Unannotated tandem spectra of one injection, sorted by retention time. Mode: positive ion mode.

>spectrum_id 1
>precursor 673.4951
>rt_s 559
m/z;I
369.351;100
641.631;85
370.355;69
638.614;61
371.358;38
661.667;21
647.571;19
643.645;17
661.550;17
358.339;11
293.212;11
304.234;6
303.234;6
161.132;6
661.593;6
368.338;5
147.115;5
293.299;5
243.211;5
149.131;5
162.136;5
361.351;5
135.117;5
639.620;4
661.488;4
205.191;4
257.226;4
189.163;4
175.147;4
642.646;4
305.238;4
275.200;4
367.335;3
360.349;3
204.180;3
292.301;3
//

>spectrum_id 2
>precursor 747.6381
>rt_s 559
m/z;I
369.351;100
747.635;65
671.575;14
706.612;13
59.063;7
367.337;6
161.132;5
303.231;4
147.117;3
243.211;3
673.585;3
688.601;2
706.709;2
175.147;2
287.273;2
88.113;2
184.072;2
//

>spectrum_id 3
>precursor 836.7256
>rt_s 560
m/z;I
836.730;100
812.670;62
563.465;27
812.612;26
537.451;14
591.499;12
549.486;9
184.073;9
819.705;9
491.409;8
517.421;8
515.411;8
551.502;7
577.520;7
523.470;5
595.475;5
795.646;5
519.437;5
521.455;5
601.513;4
565.479;4
597.490;3
625.513;3
747.639;3
599.502;3
619.528;2
337.272;2
623.504;2
535.439;2
819.636;2
541.424;2
339.286;2
165.092;2
465.394;1
429.380;1
//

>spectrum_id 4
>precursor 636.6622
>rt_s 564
m/z;I
636.664;100
268.298;26
618.651;24
368.390;7
286.308;5
619.628;2
296.323;1
618.689;1
634.641;1
486.996;1
//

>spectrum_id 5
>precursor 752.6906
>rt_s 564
m/z;I
752.682;100
636.661;87
88.113;28
618.651;26
268.299;23
368.390;12
636.541;3
286.309;3
369.350;2
//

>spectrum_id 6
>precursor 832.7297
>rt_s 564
m/z;I
767.612;100
521.456;18
575.503;8
601.516;6
88.113;6
573.488;5
762.664;4
815.672;4
184.073;3
547.470;2
549.485;2
489.392;2
//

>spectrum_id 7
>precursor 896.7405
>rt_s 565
m/z;I
896.738;100
856.742;15
891.778;10
891.703;8
578.520;3
600.506;3
577.518;2
838.740;2
574.491;2
592.494;1
599.502;1
879.743;1
618.515;1
604.534;1
576.508;1
573.491;1
614.483;1
617.503;1
591.498;1
613.481;1
602.530;1
616.496;1
874.738;1
640.497;1
261.220;1
575.497;1
//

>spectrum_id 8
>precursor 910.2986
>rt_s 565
m/z;I
906.256;100
429.088;42
355.070;35
431.086;31
357.069;19
359.027;17
432.086;15
893.717;14
299.062;14
430.089;13
356.069;11
433.083;10
239.094;10
906.751;9
599.494;8
358.068;7
893.226;6
598.487;6
361.026;6
600.504;6
601.513;5
359.065;5
301.059;4
415.034;4
295.104;4
241.092;4
225.042;4
300.062;3
360.027;3
285.009;3
505.104;3
503.106;3
240.095;3
//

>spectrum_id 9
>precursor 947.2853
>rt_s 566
m/z;I
947.283;100
910.251;35
910.726;7
59.063;5
431.085;2
357.069;1
893.721;1
430.088;1
355.070;1
432.088;1
356.072;1
893.223;1
429.086;1
//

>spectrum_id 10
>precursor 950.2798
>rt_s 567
m/z;I
950.284;100
798.657;50
575.503;28
525.393;9
59.063;7
501.390;6
391.284;4
933.764;3
184.074;2
947.272;2
527.406;2
798.569;2
915.788;2
780.555;2
915.725;1
499.380;1
161.136;1
868.702;1
//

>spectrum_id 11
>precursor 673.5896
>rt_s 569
m/z;I
369.350;100
673.588;73
367.335;15
365.320;14
305.248;9
161.132;6
243.209;6
147.117;4
135.116;3
199.145;2
233.228;2
257.226;2
259.240;2
229.197;2
//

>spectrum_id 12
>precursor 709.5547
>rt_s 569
m/z;I
709.551;100
369.351;95
370.354;64
673.589;34
341.208;20
295.227;19
296.230;14
664.576;13
674.591;12
367.336;8
277.218;7
305.246;4
161.132;4
287.270;4
175.148;3
278.220;3
673.467;3
243.210;3
368.338;3
707.375;3
663.561;2
365.324;2
368.348;2
147.116;2
193.194;2
//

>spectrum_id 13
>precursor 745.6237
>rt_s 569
m/z;I
496.443;100
745.620;59
713.647;59
440.381;55
468.411;49
495.438;37
439.377;29
713.587;27
467.409;25
524.476;19
523.470;6
59.063;5
183.174;4
211.206;2
345.240;2
184.072;2
552.505;2
//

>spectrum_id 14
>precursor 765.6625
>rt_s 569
m/z;I
102.128;100
745.620;85
496.445;27
713.644;22
103.131;14
468.413;13
495.440;11
713.581;10
440.381;10
467.409;10
524.475;8
439.376;6
552.518;4
580.544;4
523.472;4
745.512;3
763.258;2
184.074;2
101.108;2
//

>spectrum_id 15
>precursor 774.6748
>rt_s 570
m/z;I
774.673;100
765.692;89
88.114;19
745.625;6
765.587;5
184.073;4
756.556;4
756.712;2
//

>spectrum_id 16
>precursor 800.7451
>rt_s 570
m/z;I
793.627;100
782.735;52
800.747;22
788.672;14
264.267;11
502.496;10
718.604;9
184.073;4
599.504;3
788.603;3
491.407;3
489.394;2
513.392;2
493.427;2
//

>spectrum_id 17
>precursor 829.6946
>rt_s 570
m/z;I
829.700;100
782.735;38
800.672;28
184.073;15
793.629;13
800.741;12
718.604;10
800.616;10
502.497;8
264.269;7
59.063;5
481.421;4
744.614;3
788.670;2
687.552;2
812.667;2
479.411;2
574.508;2
599.501;2
782.590;2
520.504;2
236.239;1
500.482;1
742.580;1
685.543;1
794.693;1
551.516;1
185.073;1
280.259;1
489.386;1
783.632;1
782.547;1
526.500;1
523.461;1
518.500;1
543.432;1
//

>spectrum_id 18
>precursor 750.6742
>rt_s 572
m/z;I
750.673;100
88.113;19
721.622;18
717.597;4
549.487;3
477.394;1
451.375;1
479.411;1
493.424;1
453.391;1
563.503;1
721.479;1
505.424;1
//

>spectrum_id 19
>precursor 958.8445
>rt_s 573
m/z;I
883.769;100
918.799;85
918.740;75
601.517;52
603.529;38
605.549;14
871.736;12
599.499;12
919.728;9
619.512;8
888.757;7
577.518;7
865.763;6
923.778;5
627.524;5
88.113;5
617.503;4
575.497;4
618.522;4
615.487;4
901.783;4
649.514;3
888.704;3
888.785;3
261.219;3
616.499;3
918.647;3
591.500;3
589.475;3
579.519;3
919.677;2
602.525;2
//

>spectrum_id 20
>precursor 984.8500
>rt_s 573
m/z;I
984.851;100
958.825;55
883.772;15
918.806;13
601.516;7
918.759;6
958.712;6
88.113;5
605.549;4
603.527;4
959.717;4
918.709;4
981.746;2
888.729;2
958.653;2
649.516;2
881.752;2
919.705;2
599.503;1
959.880;1
657.506;1
941.762;1
659.518;1
888.770;1
615.492;1
//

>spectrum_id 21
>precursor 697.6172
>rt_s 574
m/z;I
369.351;100
697.622;30
656.594;18
639.570;8
59.062;8
175.149;3
287.270;3
536.430;3
368.186;3
439.376;3
370.354;2
259.242;2
215.180;2
//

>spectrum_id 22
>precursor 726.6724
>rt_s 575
m/z;I
509.457;100
481.424;93
467.411;84
369.353;68
697.618;59
453.394;48
88.113;45
537.487;40
495.441;24
439.376;15
656.592;14
523.475;13
639.567;10
656.161;8
370.353;8
271.225;5
537.519;5
536.438;4
697.658;4
667.479;4
259.247;4
211.205;4
123.123;3
591.371;3
709.630;3
697.460;3
400.368;3
257.232;3
137.133;3
448.356;3
724.306;2
724.340;2
685.439;2
685.567;2
95.083;2
183.172;2
//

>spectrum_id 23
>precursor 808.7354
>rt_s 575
m/z;I
808.728;100
577.519;38
726.660;33
88.113;29
467.407;10
549.488;10
509.453;9
481.424;9
184.073;6
453.394;4
523.471;4
537.482;4
749.503;3
551.502;3
495.439;3
697.623;3
535.435;2
625.512;2
521.455;2
806.141;2
369.355;2
726.568;2
439.378;2
791.664;2
791.685;1
773.665;1
579.526;1
88.078;1
656.595;1
605.551;1
656.628;1
749.541;1
//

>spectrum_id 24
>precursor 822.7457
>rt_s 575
m/z;I
812.614;100
822.745;45
808.729;19
184.073;18
102.129;15
808.575;12
577.521;9
808.645;5
795.629;4
197.081;4
549.489;3
812.721;3
551.503;3
523.466;3
812.771;2
820.073;2
542.497;2
697.625;2
535.419;2
515.413;2
//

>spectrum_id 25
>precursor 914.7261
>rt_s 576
m/z;I
897.752;100
617.513;92
577.517;65
890.775;63
591.496;60
615.497;53
603.534;30
601.519;22
879.743;17
890.696;16
613.482;14
873.751;14
595.470;11
575.504;10
569.454;7
597.487;7
641.512;7
277.216;7
593.510;7
571.475;6
599.502;6
279.232;4
619.526;3
623.501;2
551.503;2
593.458;2
339.289;2
605.542;2
//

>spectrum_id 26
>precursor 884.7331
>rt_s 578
m/z;I
884.745;100
575.503;27
864.700;20
864.758;20
573.485;13
591.496;12
845.660;11
577.518;10
565.480;9
867.710;8
625.520;3
551.505;3
549.486;3
601.519;2
599.501;2
519.438;2
847.726;2
543.443;2
849.702;2
600.510;2
563.466;1
611.467;1
597.491;1
545.454;1
847.679;1
866.769;1
605.548;1
184.074;1
313.272;1
602.524;1
603.528;1
606.553;1
864.860;1
88.112;1
623.497;1
847.760;1
//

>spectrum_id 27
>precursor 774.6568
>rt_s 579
m/z;I
774.656;100
551.501;36
413.267;25
501.390;18
184.072;12
383.329;12
756.541;6
464.363;5
161.131;4
756.596;3
464.381;2
301.140;2
365.321;2
239.241;1
185.078;1
545.457;1
219.203;1
//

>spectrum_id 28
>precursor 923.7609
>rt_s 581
m/z;I
923.758;100
910.744;31
601.514;17
599.499;16
895.735;8
893.714;6
575.500;4
895.673;3
623.501;2
603.534;2
611.467;1
625.524;1
888.804;1
597.488;1
875.702;1
615.495;1
639.494;1
339.289;1
613.471;1
//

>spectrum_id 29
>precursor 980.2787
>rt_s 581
m/z;I
980.272;100
429.088;14
503.107;12
963.726;10
355.069;9
299.062;5
281.051;3
940.741;3
359.028;2
963.245;2
415.035;2
221.084;2
239.095;2
341.017;2
923.755;1
295.102;1
369.121;1
655.489;1
977.132;1
291.232;1
225.042;1
//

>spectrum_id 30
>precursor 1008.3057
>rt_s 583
m/z;I
921.699;100
921.748;76
1008.307;32
604.539;10
603.534;6
886.795;3
920.766;2
//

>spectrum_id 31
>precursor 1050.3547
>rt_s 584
m/z;I
1021.302;100
1050.362;28
1021.777;14
88.113;7
1008.311;6
1021.707;5
1021.870;4
821.647;3
1022.325;2
1021.565;2
921.688;2
921.788;2
1021.675;2
//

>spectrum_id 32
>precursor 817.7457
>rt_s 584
m/z;I
520.445;100
600.508;89
519.442;59
800.685;58
522.460;38
599.504;29
521.456;22
518.429;21
546.461;16
572.475;14
574.492;12
517.425;12
544.445;8
602.522;8
782.673;8
545.457;7
757.630;5
548.475;5
573.489;5
815.090;4
571.471;4
543.440;4
261.220;4
263.236;3
601.519;3
547.472;3
//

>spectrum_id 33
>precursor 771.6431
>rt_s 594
m/z;I
771.644;100
493.424;41
467.408;37
577.518;26
766.689;23
549.487;18
521.455;17
495.440;11
465.392;5
523.468;5
551.502;5
605.550;4
265.252;1
313.274;1
239.236;1
579.532;1
515.407;1
//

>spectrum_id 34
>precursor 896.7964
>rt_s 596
m/z;I
599.496;100
879.733;97
598.491;73
601.509;64
600.506;56
597.483;29
880.736;13
873.687;10
596.473;8
861.724;8
893.886;6
603.525;4
602.520;4
261.221;4
262.224;3
263.236;3
595.472;3
337.273;3
878.729;3
//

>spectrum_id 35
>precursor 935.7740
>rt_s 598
m/z;I
935.779;100
906.751;66
899.708;58
824.681;10
59.063;9
561.485;8
587.500;5
889.727;5
585.489;5
647.504;3
850.696;3
621.488;3
609.477;2
607.526;2
601.521;2
611.505;2
625.515;2
888.819;2
337.278;1
649.516;1
900.812;1
//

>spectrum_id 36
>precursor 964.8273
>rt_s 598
m/z;I
964.826;100
935.776;57
88.113;19
899.706;11
906.745;9
935.692;4
653.552;4
850.691;3
575.503;3
947.774;2
824.670;2
561.487;2
906.787;2
935.874;2
587.495;2
889.728;2
88.079;1
//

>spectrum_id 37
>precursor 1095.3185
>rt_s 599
m/z;I
1056.294;100
1095.323;24
968.768;11
355.071;6
429.090;3
299.060;3
357.066;3
503.103;2
356.072;2
505.110;2
431.089;2
239.096;2
1039.270;2
//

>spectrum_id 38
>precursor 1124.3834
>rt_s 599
m/z;I
1056.292;100
1095.319;98
1124.375;35
1095.932;25
88.114;11
968.776;11
1095.975;9
849.701;8
1094.908;6
1039.280;5
968.797;5
1023.665;5
1095.607;4
964.831;4
1064.687;4
579.135;4
1095.648;3
1095.701;3
184.073;2
505.108;2
1095.811;2
1000.792;2
//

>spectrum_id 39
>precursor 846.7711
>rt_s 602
m/z;I
549.480;100
548.475;81
829.718;78
601.510;70
600.506;48
547.468;48
550.491;45
551.494;43
575.494;40
573.481;39
574.490;31
572.475;25
546.459;23
599.502;12
811.709;11
577.508;11
603.524;11
576.505;9
602.522;8
545.454;7
844.026;7
571.471;6
261.221;4
263.236;4
262.224;4
536.436;2
264.240;2
828.718;2
//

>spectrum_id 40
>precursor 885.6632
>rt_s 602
m/z;I
885.671;100
573.485;59
599.501;40
575.500;19
597.487;12
571.470;9
59.063;8
853.723;7
601.516;4
263.237;2
835.713;2
337.272;2
261.220;1
870.755;1
868.732;1
//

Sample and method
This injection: run type: pooled QC
Study: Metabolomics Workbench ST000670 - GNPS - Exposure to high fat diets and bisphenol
